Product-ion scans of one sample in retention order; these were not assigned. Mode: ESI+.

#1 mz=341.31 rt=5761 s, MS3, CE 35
106.7884/5; 121.0794/25; 123.1076/17; 135.0466/25; 148.9765/21; 151.1217/5; 158.9997/23; 163.2394/7; 172.3948/7; 173.0540/25; 181.1447/9; 187.0108/47; 201.1350/4; 233.2301/69; 243.0067/9; 247.2522/26; 251.3564/100; 269.3127/7; 273.3035/16; 285.2745/13; 313.4593/10; 323.3777/91

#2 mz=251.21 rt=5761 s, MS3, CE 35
80.9709/39; 82.9677/19; 92.9928/31; 94.7192/22; 97.0058/96; 109.1710/17; 111.0951/41; 121.0314/100; 123.1058/19; 125.3127/23; 135.0650/17; 139.1028/17; 149.3045/35; 153.1786/17; 162.4123/10; 163.2086/16; 205.1394/46; 233.3712/15

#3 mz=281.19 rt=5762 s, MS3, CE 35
94.8933/17; 121.0800/38; 124.7478/100; 135.0034/12; 156.9837/25; 210.8472/19; 239.1273/51; 245.4836/18; 253.0817/40; 263.1798/58

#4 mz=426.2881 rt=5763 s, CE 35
125.1579/11; 145.0403/6; 164.1695/15; 187.1234/6; 187.7993/13; 195.1351/9; 235.2700/18; 244.1492/18; 262.9875/7; 272.1279/30; 281.2439/20; 333.1470/5; 333.9641/13; 347.0639/11; 356.2139/15; 366.1254/10; 370.1407/6; 372.1022/7; 376.7728/8; 379.1860/23; 382.0005/9; 388.1262/19; 390.8480/14; 392.3791/11; 396.2493/20; 408.1127/100; 410.2215/8; 417.4638/19

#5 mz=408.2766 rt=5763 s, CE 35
169.1276/9; 281.1169/17; 291.0890/8; 318.9744/100; 323.8641/17; 335.1340/5; 357.7179/12; 362.3487/35; 376.7940/16; 390.1139/99; 391.0283/8

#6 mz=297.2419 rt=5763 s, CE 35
263.2609/7; 281.2252/100

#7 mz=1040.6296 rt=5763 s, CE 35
327.3028/23; 353.4005/5; 477.5216/11; 520.9330/11; 775.4097/41; 919.4275/32; 1023.3795/100

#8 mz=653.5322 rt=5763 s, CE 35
232.9751/14; 347.1879/7; 352.3248/20; 369.4471/6; 401.2805/10; 420.3195/5; 429.3156/8; 431.3986/15; 463.2744/4; 471.4492/7; 562.8957/10; 572.6073/5; 599.3985/15; 611.2264/4; 612.0135/4; 635.7245/100

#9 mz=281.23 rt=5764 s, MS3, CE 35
97.1428/86; 110.6632/17; 119.0692/38; 149.0345/50; 152.9437/79; 221.8836/53; 225.3731/34; 237.2837/56; 238.7279/31; 245.3882/49; 252.9159/80; 263.4479/100

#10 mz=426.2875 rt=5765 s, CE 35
201.2178/11; 247.2029/9; 265.3339/19; 292.2205/16; 355.1913/21; 371.0290/21; 390.2861/13; 391.2836/8; 396.3515/10; 408.2161/100; 409.5035/10; 417.4205/14

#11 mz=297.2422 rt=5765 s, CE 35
197.1315/6; 237.0514/5; 239.1447/12; 279.2333/100

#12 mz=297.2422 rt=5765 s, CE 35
281.1011/100

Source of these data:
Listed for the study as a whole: food metagenome, blank sample
Acquired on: LTQ-FT (Thermo Fisher Scientific)
This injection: food: Liquid milk; organism: food metagenome
Data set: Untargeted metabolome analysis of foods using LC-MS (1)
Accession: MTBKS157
